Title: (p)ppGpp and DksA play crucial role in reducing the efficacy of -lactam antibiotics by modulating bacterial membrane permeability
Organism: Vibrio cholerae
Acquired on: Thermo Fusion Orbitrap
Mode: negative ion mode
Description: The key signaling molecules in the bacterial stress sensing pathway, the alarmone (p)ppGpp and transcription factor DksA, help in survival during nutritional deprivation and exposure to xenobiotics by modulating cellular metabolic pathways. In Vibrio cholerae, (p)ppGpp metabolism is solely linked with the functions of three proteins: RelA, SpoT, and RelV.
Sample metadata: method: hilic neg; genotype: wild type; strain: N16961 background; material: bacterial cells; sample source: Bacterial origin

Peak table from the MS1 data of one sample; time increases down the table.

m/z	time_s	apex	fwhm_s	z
421.0058	379	2.0e4	20	-
241.0120	379	1.9e4	14	-
378.9816	379	1.6e4	9	-
400.0068	379	1.3e4	18	-
654.9856	379	1.2e4	7	-
514.9144	379	1.1e4	7	-
415.0051	379	1.1e4	11	-
582.0745	379	1.1e4	7	-
457.9775	379	1.1e4	11	-
431.1044	379	1.0e4	14	-
476.9584	379	1.0e4	7	-
579.9657	379	8.2e3	14	-
604.8212	379	6.6e3	9	-
410.0276	379	5.0e3	14	-
537.0632	381	3.7e4	9	-
179.0560	381	3.3e4	11	-
420.0218	381	3.2e4	9	-
387.1147	381	3.1e4	11	-
628.8653	381	2.8e4	9	-
113.0355	381	2.7e4	12	-
590.9096	381	2.7e4	7	-
454.9766	381	2.5e4	9	-
221.0667	381	2.4e4	11	-
229.0232	381	2.4e4	7	-
266.0705	381	2.3e4	11	-
285.0860	381	2.3e4	7	-
402.1337	381	2.2e4	11	-
575.0189	381	2.1e4	9	-
291.0836	381	2.0e4	11	-
460.0279	381	1.7e4	9	-
114.0195	381	1.7e4	14	-
266.9678	381	1.5e4	18	-
764.7984	381	1.5e4	9	-
554.3070	381	1.5e4	11	2
726.8422	381	1.4e4	9	-
281.0880	381	1.2e4	7	-
497.9839	381	1.2e4	11	-
513.0187	381	1.2e4	9	-
666.8216	381	1.1e4	11	-
499.1075	381	1.1e4	9	-
649.1008	381	9.0e3	9	-
263.0773	381	8.9e3	7	-
236.9573	381	8.4e3	11	-
252.9522	381	7.0e3	12	-
266.9791	381	6.8e3	7	-
622.0811	381	6.4e3	9	-
363.0479	381	5.9e3	11	-
319.0452	381	5.5e3	9	-
123.0086	381	5.0e3	58	-
312.0257	383	4.1e4	9	-
564.7894	383	3.9e4	11	-
196.8949	383	3.5e4	7	-
180.0877	383	2.3e4	9	-
180.9309	383	2.0e4	23	-
174.9469	383	1.9e4	16	-
98.9737	383	1.9e4	16	-
662.7665	383	1.8e4	9	-
349.9816	383	1.8e4	7	-
526.8337	383	1.7e4	7	-
385.0657	383	1.6e4	14	-
684.7486	383	1.4e4	7	-
548.8155	383	1.3e4	11	-
672.9961	383	1.2e4	7	-
198.0173	383	1.2e4	11	-
143.0348	383	1.0e4	9	-
196.9447	383	9.9e3	23	-
710.9518	383	9.4e3	7	-
196.9508	383	7.6e3	11	-
820.6810	383	5.9e3	7	-
131.0824	384	5.2e4	7	-
214.8919	384	3.4e4	16	-
602.7456	384	2.8e4	12	-
216.9285	384	2.4e4	14	-
700.7226	384	2.2e4	11	-
272.0655	384	2.0e4	7	-
738.6786	384	1.9e4	11	-
312.8690	384	1.3e4	11	-
722.7048	384	1.2e4	11	-
558.1822	384	1.1e4	11	-
234.9006	384	1.1e4	16	-
198.9179	384	9.4e3	20	-
776.6342	384	9.2e3	9	-
246.9502	384	7.0e3	23	-
130.0508	384	4.9e3	44	-
442.0172	384	4.8e3	25	-
466.8123	386	5.0e4	14	-
165.0192	386	4.5e4	78	-
504.7684	386	3.7e4	14	-
314.9057	386	3.4e4	25	-
352.8616	386	2.8e4	23	-
289.1156	386	2.6e4	11	-
450.8385	386	2.2e4	16	-
498.1611	386	1.4e4	9	-
586.7717	386	1.4e4	16	-
624.7275	386	1.4e4	12	-
350.8248	386	1.3e4	11	-
332.8778	386	1.3e4	20	-
760.6604	386	9.6e3	11	-
506.7661	386	9.5e3	11	-
135.8947	386	9.0e3	67	-
390.8174	386	7.1e3	20	-
698.6597	386	6.9e3	14	-
164.9569	386	6.7e3	18	-
472.8204	386	5.5e3	11	-
334.8509	386	5.0e3	12	-
306.8352	388	5.3e4	32	-
389.1680	388	5.0e4	9	-
178.9726	388	4.3e4	30	-
425.0809	388	3.7e4	11	-
442.7680	388	3.0e4	20	-
640.7015	388	2.4e4	12	-
426.7940	388	2.1e4	27	-
308.8325	388	2.1e4	30	-
444.7655	388	1.6e4	21	-
562.7269	388	1.3e4	18	-
542.7243	388	1.0e4	14	-
288.8246	388	9.6e3	25	-
439.0963	388	9.3e3	9	-
600.6831	388	9.1e3	9	-
714.6341	388	8.6e3	9	-
87.0450	388	7.5e3	50	-
213.1861	388	6.8e3	48	-
270.8767	388	6.4e3	23	-
171.8742	388	6.2e3	50	-
678.6575	388	6.1e3	11	-
642.6996	388	5.4e3	12	-
136.0403	388	4.9e3	7	-
172.8990	390	3.0e4	30	-
129.9943	390	2.4e4	7	-
154.9282	390	2.3e4	28	-
290.8613	390	2.3e4	37	-
488.7944	390	2.1e4	18	-
578.7011	390	1.7e4	18	-
406.7914	390	1.2e4	21	-
178.8403	390	1.1e4	53	-
516.7007	390	9.8e3	23	-
428.7916	390	9.5e3	39	-
526.7503	390	8.8e3	16	-
420.7212	390	8.6e3	14	-
616.6568	390	7.5e3	14	-
95.0249	390	7.5e3	64	-
316.8640	390	7.3e3	30	-
246.8321	390	6.8e3	30	-
164.0212	390	6.3e3	28	-
132.9541	390	6.2e3	11	-
564.7247	390	6.1e3	25	-
538.6827	390	6.1e3	11	-
652.6338	390	6.0e3	11	-
312.1723	390	5.9e3	46	-
93.0092	390	5.4e3	44	-
414.8412	390	5.2e3	14	-
148.0614	390	5.1e3	37	-
197.9212	390	5.1e3	14	-
339.2002	390	4.9e3	50	-
318.1309	392	3.4e4	9	-
94.9249	392	2.0e4	35	-
382.7651	392	1.7e4	30	-
412.8827	392	1.7e4	44	-
268.8793	392	1.6e4	18	-
282.7908	392	1.4e4	27	-
480.7240	392	1.3e4	18	-
194.9058	392	1.2e4	9	-
464.7499	392	1.2e4	14	-
580.6987	392	1.1e4	16	-
502.7243	392	1.0e4	12	-
178.0720	392	9.7e3	7	-
518.6981	392	9.7e3	19	-
276.9499	392	8.8e3	35	-
252.0391	392	8.7e3	14	-
366.8564	392	8.3e3	34	-
662.6835	392	7.9e3	16	-
244.8349	392	7.5e3	30	-
482.7216	392	7.4e3	19	-
384.7627	392	6.9e3	23	-
540.6798	392	6.4e3	11	-
137.9178	392	6.1e3	9	-
520.6955	392	5.3e3	11	-
215.0328	392	5.2e3	32	-
110.8988	393	5.0e4	37	-
92.9278	393	3.3e4	35	-
380.7678	393	2.5e4	25	-
388.8383	393	1.9e4	34	-
406.8099	393	1.6e4	28	-
135.9208	393	1.5e4	35	-
130.9571	393	1.1e4	16	-
500.7267	393	9.9e3	23	-
112.8959	393	8.9e3	35	-
638.6577	393	7.7e3	16	-
440.7238	393	7.7e3	23	-
402.7497	393	7.2e3	23	-
294.1793	393	6.7e3	57	-
554.6563	393	6.3e3	18	-
318.7675	393	5.3e3	19	-
116.9284	395	3.5e4	30	-
214.1561	395	3.4e4	9	-
404.8123	395	2.9e4	30	-
292.8586	395	1.2e4	27	-
277.1519	395	1.2e4	7	-
260.1617	395	1.1e4	7	-
418.7238	395	9.8e3	27	-
